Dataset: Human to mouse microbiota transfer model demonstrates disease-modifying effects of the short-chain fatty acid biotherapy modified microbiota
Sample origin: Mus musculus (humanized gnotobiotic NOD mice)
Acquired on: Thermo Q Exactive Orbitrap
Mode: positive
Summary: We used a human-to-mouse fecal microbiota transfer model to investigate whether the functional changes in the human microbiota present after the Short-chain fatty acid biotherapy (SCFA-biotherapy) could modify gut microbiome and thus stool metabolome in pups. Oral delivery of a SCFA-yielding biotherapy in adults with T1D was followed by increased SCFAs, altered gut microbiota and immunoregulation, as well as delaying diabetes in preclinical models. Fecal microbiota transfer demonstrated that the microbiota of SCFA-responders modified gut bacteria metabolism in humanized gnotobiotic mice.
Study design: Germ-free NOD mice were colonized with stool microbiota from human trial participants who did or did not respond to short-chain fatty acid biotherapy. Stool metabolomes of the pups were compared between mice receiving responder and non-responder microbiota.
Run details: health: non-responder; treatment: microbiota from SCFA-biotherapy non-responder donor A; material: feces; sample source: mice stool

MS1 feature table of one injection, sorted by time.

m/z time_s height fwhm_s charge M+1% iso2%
305.1500 459 1.5e6 7 - - -
350.1743 459 1.4e6 7 - - -
243.0983 459 1.4e6 8 - - -
547.3064 459 1.4e6 5 - - -
349.1761 459 1.4e6 8 - - -
179.0821 459 1.4e6 5 - - -
307.1662 459 1.3e6 14 - - -
545.2914 459 1.3e6 8 - - -
398.1817 459 1.3e6 7 - - -
218.0824 459 1.3e6 18 - - -
180.1024 459 1.3e6 25 - - -
259.1297 459 1.3e6 5 - - -
422.1463 459 1.2e6 7 - - -
339.1921 459 1.2e6 5 - - -
253.1551 459 1.2e6 21 - - -
275.1612 459 1.1e6 5 - - -
304.1885 459 1.1e6 7 - - -
346.2589 459 1.1e6 6 - - -
298.1648 459 1.1e6 34 - - -
395.1835 459 1.0e6 12 - - -
295.1655 460 5.0e6 9 - - -
270.1338 460 4.4e6 23 - - -
460.2915 460 4.4e6 6 - - -
210.1133 460 3.7e6 9 - - -
384.2869 460 3.6e6 5 - - -
224.1287 460 3.4e6 6 - - -
327.1551 460 3.3e6 10 - - -
208.1338 460 3.3e6 5 - - -
321.2178 460 3.2e6 9 - - -
258.1457 460 3.0e6 7 - - -
334.2383 460 3.0e6 6 - - -
184.1088 460 3.0e6 6 - - -
246.1130 460 2.9e6 5 - - -
127.0505 460 2.9e6 7 - - -
262.1078 460 2.9e6 8 - - -
329.1142 460 2.8e6 6 - - -
341.1711 460 2.8e6 9 - - -
208.0976 460 2.6e6 11 - - -
466.2922 460 2.3e6 5 - - -
330.2644 460 2.3e6 7 - - -
